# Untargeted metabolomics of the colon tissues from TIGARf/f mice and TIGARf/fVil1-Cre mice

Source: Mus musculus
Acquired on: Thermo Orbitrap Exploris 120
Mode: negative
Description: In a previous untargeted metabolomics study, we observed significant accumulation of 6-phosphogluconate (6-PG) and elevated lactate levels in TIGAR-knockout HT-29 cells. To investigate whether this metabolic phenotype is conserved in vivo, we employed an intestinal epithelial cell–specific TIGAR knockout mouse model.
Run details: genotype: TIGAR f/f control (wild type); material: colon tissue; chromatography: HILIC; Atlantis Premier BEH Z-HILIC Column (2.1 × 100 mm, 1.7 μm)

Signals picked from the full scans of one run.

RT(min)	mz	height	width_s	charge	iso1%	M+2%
4.62	902.3541	3.5e5	2	-	-	-
4.63	102.0561	1.2e6	3	-	-	-
4.63	87.0087	2.3e6	2	-	-	-
4.63	135.0299	1.6e6	2	-	-	-
4.63	168.9893	1.1e6	7	-	-	-
4.63	875.3435	4.7e5	2	-	-	-
4.64	189.0129	1.1e6	3	-	-	-
4.64	242.0923	3.8e5	4	-	-	-
4.64	113.0357	3.0e6	2	-	-	-
4.64	75.0088	1.2e6	3	-	-	-
4.65	112.0517	2.3e6	4	1	6	-
4.65	99.0088	1.6e6	2	-	-	-
4.65	281.0867	1.1e6	4	-	-	-
4.65	186.0384	9.1e5	4	1	8	-
4.65	292.0651	4.8e5	4	-	-	-
4.65	448.1223	4.0e5	5	1	25	-
4.65	88.0404	3.0e6	3	-	-	-
4.65	135.0302	1.1e6	2	-	-	-
4.65	83.0138	1.0e6	2	-	-	-
4.65	103.0037	1.0e6	6	-	-	-
4.65	307.0672	6.4e5	3	-	-	-
4.65	189.0881	6.2e5	7	-	-	-
4.66	113.0357	1.3e6	1	-	-	-
4.66	230.1146	7.4e5	4	-	-	-
4.66	187.1088	5.5e5	5	-	-	-
4.66	200.0564	5.0e5	2	-	-	-
4.66	256.0439	8.1e5	2	1	12	-
4.66	170.0458	3.5e5	1	-	-	-
4.66	446.1512	3.5e5	3	1	18	-
4.67	101.0244	2.9e6	2	-	-	-
4.67	96.9696	6.1e5	5	-	-	-
4.68	168.9894	1.0e6	8	1	6	-
4.69	119.0350	1.1e6	3	-	-	-
4.69	71.0139	3.0e6	2	-	-	-
4.69	159.0298	5.0e5	1	-	-	-
4.70	162.0489	6.2e5	1	-	-	-
4.70	154.0623	2.0e6	2	-	-	-
4.71	404.1042	8.6e5	4	1	13	-
4.71	201.0255	3.4e6	4	-	-	-
4.71	423.5708	6.2e5	4	-	-	-
4.71	390.1013	4.8e5	4	1	22	-
4.71	134.0472	4.3e5	7	-	-	-
4.71	195.0510	3.1e6	2	-	-	-
4.71	135.0299	1.2e6	4	-	-	-
4.71	253.0565	7.8e5	4	-	-	-
4.71	220.0827	7.7e5	3	-	-	-
4.71	408.1620	4.7e5	3	-	-	-
4.71	209.0303	4.6e5	5	-	-	-
4.72	170.0459	1.5e6	3	1	8	-
4.72	173.0091	6.1e5	4	-	-	-
4.72	149.0342	4.6e5	5	-	-	-
4.72	169.0118	4.4e5	3	-	-	-
4.72	98.0612	4.0e5	2	-	-	-
4.72	104.0354	3.5e6	2	-	-	-
4.72	88.0404	2.6e6	3	-	-	-
4.72	193.0353	3.4e5	5	-	-	-
4.73	119.0350	2.4e6	4	1	5	-
4.73	215.0328	2.0e6	4	-	-	-
4.73	159.0299	1.7e6	2	1	8	-
4.73	103.0037	1.7e6	4	-	-	-
4.73	124.0074	8.0e5	5	-	-	-
4.73	201.0710	7.1e5	4	1	17	19
4.73	163.0248	6.8e5	9	-	-	-
4.73	117.0194	3.4e6	3	1	9	-
4.73	195.0510	3.2e6	1	-	-	-
4.73	290.0882	2.6e6	4	1	12	-
4.73	177.0405	1.7e6	4	1	10	15
4.73	203.0866	1.4e6	4	-	-	-
4.73	217.0298	6.9e5	4	-	-	-
4.73	367.1048	5.5e5	3	-	-	-
4.73	230.9969	5.3e5	3	-	-	-
4.73	113.0244	3.7e5	4	-	-	-
4.74	88.0404	2.4e6	2	-	-	-
4.74	73.0295	1.5e6	4	-	-	-
4.74	125.0245	1.2e6	4	-	-	-
4.74	130.9986	6.6e5	5	-	-	-
4.74	72.9931	6.2e5	4	-	-	-
4.74	97.0295	5.7e5	4	-	-	-
4.74	141.0170	3.1e6	3	-	-	-
4.74	202.0788	2.3e6	4	1	14	-
4.74	225.0616	1.3e6	3	-	-	-
4.74	145.0143	5.2e5	6	-	-	-
4.75	222.0619	5.2e5	3	-	-	-
4.75	214.0486	1.7e6	3	-	-	-
4.75	200.0565	9.5e5	5	-	-	-
4.75	405.0283	4.3e5	6	-	-	-
4.76	281.0279	1.0e6	6	1	13	-
4.76	74.0248	1.5e6	4	-	-	-
4.76	213.9969	6.5e5	9	-	-	-
4.76	134.0472	5.0e5	1	-	-	-
4.77	112.0517	2.0e6	17	-	-	-
4.77	343.0277	5.0e5	7	1	16	-
4.77	234.9837	4.1e5	7	-	-	-
4.77	71.0139	2.9e6	3	-	-	-
4.77	277.0566	5.7e5	4	1	13	-
4.78	146.9660	7.7e5	2	-	-	-
4.78	116.0717	4.3e5	8	-	-	-
4.79	183.9863	9.8e5	5	1	5	-
4.80	85.0295	1.2e6	3	-	-	-
4.80	146.9660	7.3e5	2	-	-	-
4.80	83.0251	5.9e5	7	-	-	-
4.80	134.0473	4.5e5	5	-	-	-
4.81	418.0726	3.9e5	5	1	13	-
4.81	347.1025	3.5e5	6	-	-	-
4.81	87.0088	3.6e6	2	-	-	-
4.81	75.0089	5.2e5	2	-	-	-
4.81	200.0564	1.1e6	2	-	-	-
4.82	417.5709	1.3e6	5	-	-	-
4.82	89.0244	2.7e6	1	-	-	-
4.82	74.0248	1.0e6	1	-	-	-
4.83	168.9894	1.0e6	4	-	-	-
4.83	146.9662	9.4e5	2	-	-	-
4.84	87.0088	3.2e6	2	-	-	-
4.84	200.0564	1.1e6	1	-	-	-
4.84	258.9918	7.2e5	4	1	12	5
4.84	89.0244	2.7e6	1	-	-	-
4.84	165.0407	7.7e5	1	-	-	-
4.85	89.0244	2.8e6	8	-	-	-
4.85	168.9894	8.7e5	3	-	-	-
4.85	321.1304	5.5e5	4	1	14	-
4.85	264.1089	5.5e5	4	1	11	-
4.85	274.1773	1.1e6	3	1	14	-
4.85	154.0622	9.2e5	4	-	-	-
4.85	320.0922	7.8e5	4	-	-	-
4.85	161.0456	7.7e5	2	-	-	-
4.85	280.0287	4.3e5	11	-	-	-
4.86	299.1362	3.4e5	4	1	14	-
4.86	74.0248	9.8e5	3	-	-	-
4.86	143.9915	4.0e5	4	-	-	-
4.87	111.0088	8.4e5	1	-	-	-
4.87	87.0451	6.3e5	2	1	6	-
4.87	165.0405	6.5e5	5	-	-	-
4.87	203.0231	6.0e5	33	-	-	-
4.88	131.0350	1.8e6	3	1	6	-
4.88	161.0455	4.8e5	2	-	-	-
4.88	134.0473	4.1e5	4	-	-	-
4.89	85.0043	6.7e5	1	-	-	-
4.89	116.9286	4.0e5	5	-	-	-
4.91	101.0244	8.8e5	2	-	-	-
4.92	200.0565	2.0e6	5	-	-	-
4.92	542.0695	4.2e5	4	1	17	-
4.93	259.0660	9.2e5	4	-	-	-
4.93	337.0778	8.3e5	4	1	18	3
4.93	154.0622	7.1e5	4	-	-	-
4.94	174.0884	2.7e6	3	1	6	1
4.94	256.0915	7.5e5	4	1	9	-
4.94	101.0244	7.2e5	3	-	-	-
4.94	200.0565	2.1e6	4	-	-	-
4.94	179.0561	2.0e6	3	-	-	-
4.94	87.0451	7.5e5	1	-	-	-
4.94	85.0295	3.5e5	3	-	-	-
4.95	99.0084	5.9e5	1	-	-	-
4.95	71.0139	3.6e5	2	-	-	-
4.95	298.0239	2.0e6	14	-	-	-
4.95	378.1038	9.8e5	4	1	16	5
4.96	131.0350	3.0e6	3	1	6	-
4.96	378.0972	2.3e6	4	1	13	6
4.96	87.0451	1.1e6	2	1	5	-
4.96	74.0248	8.2e5	1	-	-	-
4.96	116.9286	3.7e5	4	-	-	-
4.97	594.0621	1.1e6	4	1	19	5
4.98	179.0561	1.7e6	2	-	-	-
4.98	74.0248	7.6e5	2	-	-	-
4.98	83.0251	7.1e5	6	-	-	-
4.98	243.0275	4.6e5	4	-	-	-
4.98	116.9286	4.4e5	1	-	-	-
4.99	146.9660	1.5e6	11	-	-	-
4.99	99.0088	5.5e5	6	-	-	-
4.99	134.0472	4.6e5	6	-	-	-
4.99	74.0248	8.0e5	3	-	-	-
4.99	114.0561	3.8e5	8	-	-	-
5.00	154.0622	6.3e5	3	-	-	-
5.00	114.0561	5.9e5	1	-	-	-
5.01	214.0406	5.8e5	4	-	-	-
5.02	299.0263	3.3e6	3	-	-	-
5.02	140.0118	2.2e6	1	-	-	-
5.02	179.0561	1.8e6	6	-	-	-
5.02	89.0244	2.6e6	3	-	-	-
5.02	87.0088	8.2e5	5	-	-	-
5.02	101.0244	6.3e5	3	-	-	-
5.03	147.0299	1.3e6	4	-	-	-
5.03	533.0893	3.6e5	5	-	-	-
5.03	214.0391	3.4e5	1	-	-	-
5.03	114.0561	1.4e6	1	1	7	-
5.03	74.0248	8.9e5	1	-	-	-
5.03	71.0139	4.5e5	9	-	-	-
5.04	418.0922	8.5e5	3	1	16	-
5.04	167.0462	4.6e5	2	-	-	-
5.04	168.9894	1.2e6	4	-	-	-
5.04	158.0459	8.2e5	2	1	10	-
5.04	165.0405	4.6e5	7	-	-	-
5.04	89.0244	2.6e6	1	-	-	-
5.04	88.0404	2.4e6	2	-	-	-
5.04	114.0561	1.3e6	2	1	8	-
5.04	78.9590	1.3e6	4	-	-	-
5.04	87.0088	8.7e5	5	-	-	-
5.04	246.0442	7.1e5	12	-	-	-
5.04	203.0867	6.4e5	4	-	-	-
5.05	200.0565	3.6e6	5	1	9	-
5.05	185.0568	1.5e6	3	1	8	-
5.05	202.0788	1.1e6	5	1	18	-
5.05	133.0143	1.0e6	2	1	5	-
5.05	688.1245	9.7e5	4	-	-	-
5.05	228.0513	8.5e5	4	-	-	-
5.05	296.0392	5.8e5	5	1	12	-
5.05	292.0299	4.9e5	5	1	25	-
5.05	704.0983	4.8e5	4	1	22	-
5.05	215.0456	4.4e5	3	-	-	-
5.05	903.1761	4.0e5	3	-	-	-
5.05	152.9959	2.7e6	4	1	4	-
5.05	195.0510	2.1e6	2	-	-	-
5.05	313.9739	1.4e6	3	1	10	-
5.05	429.1041	1.2e6	2	1	12	-
5.05	306.0290	1.0e6	4	1	13	8
5.05	191.0197	9.5e5	4	-	-	-
5.05	101.0244	8.6e5	3	-	-	-
5.05	134.0473	4.5e5	4	-	-	-
5.05	539.1494	4.5e5	2	1	28	-
5.05	435.1729	4.0e5	3	1	20	-
5.05	881.1997	3.9e5	3	1	28	-
5.05	503.1757	3.7e5	3	1	27	-
5.05	336.0396	3.5e5	4	-	-	-
5.06	410.5630	2.7e6	5	2	29	-
5.06	625.2574	2.0e6	4	1	27	7
5.06	296.0517	1.4e6	5	1	10	-
5.06	467.0601	9.4e5	4	-	-	-
5.06	666.1439	7.4e5	3	1	17	-
5.06	202.0721	6.7e5	3	1	13	-
5.06	270.1096	5.4e5	3	1	13	-
5.06	822.1340	4.7e5	4	1	39	-
5.06	925.1623	3.5e5	4	1	26	-
5.06	112.0517	1.8e6	7	-	-	-
5.06	230.9968	6.6e5	1	-	-	-
5.06	236.0775	4.3e5	3	-	-	-
5.07	74.0248	8.0e5	3	-	-	-
5.07	103.0037	7.6e5	5	-	-	-
5.07	116.0353	5.2e5	2	-	-	-
5.07	186.0408	3.7e5	6	-	-	-
5.07	324.0936	3.3e6	4	1	14	3
5.07	887.2911	6.6e5	2	1	30	17
5.07	286.0603	5.1e5	5	-	-	-
5.07	255.0722	4.6e5	3	-	-	-
5.08	89.0244	2.7e6	2	-	-	-
5.08	168.9894	1.1e6	6	-	-	-
5.08	597.1913	4.7e5	2	1	24	-
5.08	116.0353	4.4e5	1	-	-	-
5.08	735.2314	4.3e5	2	1	30	-
5.08	85.0295	4.0e5	1	-	-	-
5.09	74.0248	7.2e5	4	-	-	-
5.09	445.1309	9.1e5	3	1	15	-
5.09	154.0622	5.7e5	5	-	-	-
5.09	85.0043	5.3e5	2	-	-	-
5.10	672.2358	5.6e5	4	1	27	-
5.10	85.0295	5.3e5	1	-	-	-
5.10	179.0561	1.2e6	3	-	-	-
5.10	134.0473	3.7e5	1	-	-	-
5.11	141.0170	3.0e6	10	-	-	-
5.11	239.1150	1.4e6	4	1	11	-
5.11	116.9286	4.6e5	2	-	-	-
5.11	230.9969	2.5e6	4	1	10	5
5.12	146.9660	1.8e6	4	-	-	-
5.12	143.9915	3.8e5	4	-	-	-
5.13	87.0088	7.8e5	2	-	-	-
5.13	191.0197	5.2e5	3	-	-	-
5.14	88.0404	1.9e6	2	-	-	-
5.14	194.9059	4.3e5	4	-	-	-
5.14	147.0299	8.2e5	4	-	-	-
5.14	99.0088	3.9e5	7	-	-	-
5.15	350.0398	6.0e5	6	-	-	-
5.15	110.9852	4.0e5	1	-	-	-
5.15	366.0138	3.8e5	4	-	-	-
5.16	200.0564	1.7e6	2	-	-	-
5.16	334.0715	1.4e6	2	-	-	-
5.16	177.0339	7.4e5	1	-	-	-
5.16	369.0780	4.3e5	2	-	-	-
5.16	111.0088	1.0e6	1	-	-	-
5.16	216.9812	6.2e5	2	-	-	-
5.16	134.0472	4.2e5	3	-	-	-
5.17	112.0517	1.7e6	2	-	-	-
5.17	143.0462	1.3e6	2	1	10	-
5.17	74.0247	7.9e5	14	-	-	-
5.17	115.0037	7.0e5	5	-	-	-
5.17	673.0986	4.0e5	4	-	-	-
5.17	88.0404	2.1e6	3	-	-	-
5.17	200.0564	1.6e6	4	-	-	-
5.17	657.1249	9.4e5	4	1	35	-
5.17	309.0842	4.6e5	3	-	-	-
5.18	128.0353	1.6e6	1	-	-	-
5.18	161.0455	1.0e6	2	-	-	-
5.18	406.0014	9.9e5	4	1	19	-
5.18	428.0585	6.2e5	4	-	-	-
5.18	574.1558	5.1e5	3	-	-	-
5.18	675.1216	1.1e6	4	1	31	-
5.18	168.9893	9.9e5	4	-	-	-
5.18	325.9909	5.9e5	4	1	17	-
5.18	307.0745	2.9e6	4	-	-	-
5.18	143.0462	2.0e6	2	-	-	-
5.18	160.0074	1.7e6	4	-	-	-
5.18	344.0317	1.3e6	5	-	-	-
5.18	210.0884	1.1e6	3	-	-	-
5.18	613.1602	8.8e5	3	1	31	-
5.18	651.1161	8.0e5	3	1	25	15
5.19	177.0339	1.4e6	3	-	-	-
5.19	179.0462	7.2e5	4	-	-	-
5.19	76.5195	6.7e5	3	-	-	-
5.19	165.0404	5.2e5	5	-	-	-
5.19	228.0990	4.0e5	3	-	-	-
5.19	335.0650	3.8e5	3	-	-	-
5.19	202.0788	2.6e6	4	1	15	-
5.19	87.0087	2.5e6	5	-	-	-
5.19	141.0169	1.6e6	1	-	-	-
5.19	203.0866	1.5e6	4	-	-	-
5.19	201.0710	9.4e5	3	1	16	-
5.20	161.0455	2.1e6	1	-	-	-
5.20	112.0517	1.5e6	1	-	-	-
5.20	129.0194	1.5e6	3	-	-	-
5.20	329.0620	6.8e5	5	-	-	-
5.20	460.0249	3.7e5	3	-	-	-
5.20	124.0074	3.6e5	4	-	-	-
5.21	196.8948	1.9e6	2	-	-	-
5.21	440.0506	4.5e5	3	1	22	-
5.21	462.0324	5.9e5	2	-	-	-
5.21	188.9626	4.2e5	2	-	-	-
5.21	264.9340	4.1e5	2	-	-	-
5.21	178.8843	4.1e5	4	-	-	-
5.22	210.9105	6.3e5	4	-	-	-
5.22	686.0995	4.4e5	3	1	29	-
5.22	161.0455	2.7e6	2	1	7	-
5.22	112.0517	1.6e6	2	-	-	-
5.22	101.0244	8.7e5	5	-	-	-
5.22	134.0472	6.0e5	7	-	-	-
5.23	99.0452	7.4e5	4	-	-	-
5.23	83.0251	6.4e5	7	-	-	-
5.23	321.1303	3.4e6	4	1	14	-
5.23	141.0170	2.1e6	5	-	-	-
5.23	366.0495	5.2e5	4	1	13	-
5.23	796.0766	5.1e5	3	1	23	-
5.24	73.5672	3.7e5	1	-	-	-
5.24	774.0943	1.0e6	3	1	24	8
5.24	443.1255	3.7e5	5	-	-	-
5.25	129.0194	1.3e6	2	-	-	-
5.25	307.1147	1.2e6	3	1	12	-
5.25	684.0839	9.8e5	3	1	24	-
5.25	319.0743	5.8e5	3	-	-	-
5.25	562.0358	1.1e6	3	1	22	-
5.25	418.0013	7.4e5	3	1	14	-
5.25	174.0230	5.5e5	3	-	-	-
5.25	969.1853	3.9e5	4	1	44	-
5.26	88.0404	2.0e6	1	-	-	-
5.26	112.0517	1.7e6	7	-	-	-
5.26	744.1057	6.2e5	2	1	34	-
5.26	578.0098	3.8e5	3	-	-	-
5.26	168.0278	1.5e6	1	-	-	-
5.26	335.0749	7.3e5	2	-	-	-
5.26	132.0302	7.1e5	1	-	-	-
5.27	147.0299	2.4e6	3	-	-	-
5.27	87.0087	2.2e6	1	-	-	-
5.27	195.0510	2.1e6	3	-	-	-
5.27	225.0616	1.8e6	3	-	-	-
5.27	304.0787	1.4e6	5	-	-	-
5.27	179.0561	1.4e6	14	-	-	-
5.27	280.0496	1.1e6	2	1	14	-
5.27	245.1143	7.2e5	4	-	-	-
5.27	712.2894	6.3e5	4	1	29	-
5.27	135.0299	5.0e5	6	-	-	-
5.27	129.0194	2.4e6	6	-	-	-
5.27	298.0238	2.1e6	6	-	-	-
5.27	165.0404	2.1e6	5	-	-	-
5.27	231.0986	1.9e6	3	1	11	-
5.27	115.0037	1.6e6	2	-	-	-
5.27	85.0295	9.6e5	4	-	-	-
5.27	99.0088	6.9e5	6	-	-	-
5.27	413.0802	6.4e5	4	-	-	-
5.27	87.0087	2.4e6	7	1	6	-
5.27	147.0299	2.4e6	6	1	10	-
5.27	232.0827	9.8e5	4	-	-	-
5.27	165.9601	4.8e5	5	-	-	-
5.27	408.0112	3.9e5	3	-	-	-
5.27	188.9626	3.8e5	2	-	-	-
5.27	351.0564	3.7e5	2	-	-	-
5.27	592.1218	3.5e5	2	-	-	-
5.28	282.0384	3.4e6	3	-	-	-
5.28	218.0670	2.4e6	1	-	-	-
5.28	993.6557	1.5e6	3	2	98	-
5.28	101.0244	1.3e6	5	-	-	-
5.28	73.5673	1.3e6	3	-	-	-
5.28	270.0290	7.9e5	2	-	-	-
5.28	847.1107	6.5e5	2	-	-	-
5.28	425.0802	6.2e5	2	-	-	-
5.28	245.9711	5.4e5	4	-	-	-
5.28	853.1190	4.7e5	2	-	-	-
5.28	308.0628	4.3e5	4	-	-	-
5.28	118.9986	4.0e5	4	-	-	-
5.28	386.0423	4.0e5	2	-	-	-
5.28	228.0364	3.5e5	3	-	-	-
5.28	932.6324	3.5e5	2	-	-	-
5.28	120.0125	3.5e5	2	-	-	-
5.28	831.1376	2.1e6	3	1	32	-
5.28	580.1219	1.9e6	5	1	22	-
5.28	866.1600	1.4e6	4	-	-	-
